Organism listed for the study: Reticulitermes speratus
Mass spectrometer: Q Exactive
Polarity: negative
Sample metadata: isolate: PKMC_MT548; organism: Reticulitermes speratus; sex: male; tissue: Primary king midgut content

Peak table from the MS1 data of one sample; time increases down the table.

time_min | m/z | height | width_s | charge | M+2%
43.35 | 300.9019 | 1.4e4 | 59 | - | -
43.44 | 608.8101 | 1.3e4 | 65 | - | -
43.47 | 366.8672 | 1.4e4 | 31 | - | -
43.52 | 563.1276 | 1.3e4 | 60 | - | -
43.57 | 459.8047 | 1.6e4 | 10 | - | -
43.57 | 468.8233 | 1.5e4 | 104 | - | -
43.57 | 566.7711 | 1.4e4 | 22 | - | -
43.57 | 505.8011 | 1.3e4 | 20 | - | -
43.59 | 404.8461 | 3.5e4 | 7 | - | -
43.59 | 375.8428 | 2.7e4 | 7 | - | -
43.59 | 349.8668 | 2.6e4 | 5 | - | -
43.59 | 556.7941 | 2.5e4 | 8 | - | -
43.59 | 521.7742 | 2.4e4 | 5 | - | -
43.59 | 334.8636 | 2.3e4 | 7 | - | -
43.59 | 274.8900 | 2.2e4 | 7 | - | -
43.59 | 443.8296 | 2.1e4 | 15 | - | -
43.59 | 572.7673 | 2.0e4 | 8 | - | -
43.59 | 310.8574 | 2.0e4 | 10 | - | -
43.59 | 278.9023 | 1.8e4 | 22 | - | -
43.59 | 418.8085 | 1.7e4 | 22 | - | -
43.59 | 385.8331 | 1.7e4 | 7 | - | -
43.59 | 305.8603 | 1.7e4 | 5 | - | -
43.59 | 442.8121 | 1.6e4 | 10 | - | -
43.59 | 411.8679 | 1.3e4 | 12 | - | -
43.63 | 407.8254 | 1.9e4 | 387 | - | -
43.63 | 384.8627 | 1.9e4 | 66 | - | -
43.82 | 498.7832 | 3.5e4 | 12 | - | -
43.90 | 338.8583 | 1.5e4 | 9 | - | -
43.99 | 448.8306 | 2.4e4 | 88 | - | -
44.05 | 370.9308 | 1.7e4 | 27 | - | -
44.10 | 614.8273 | 1.3e4 | 26 | - | -
44.17 | 388.8741 | 3.9e4 | 14 | - | -
44.17 | 385.8328 | 3.1e4 | 7 | - | -
44.17 | 540.8217 | 2.7e4 | 14 | - | -
44.17 | 310.8575 | 2.2e4 | 10 | - | -
44.17 | 442.8119 | 2.1e4 | 8 | - | -
44.17 | 453.8207 | 1.9e4 | 14 | - | -
44.17 | 248.8872 | 1.8e4 | 9 | - | -
44.17 | 469.7944 | 1.7e4 | 9 | - | -
44.17 | 549.7784 | 1.7e4 | 13 | - | -
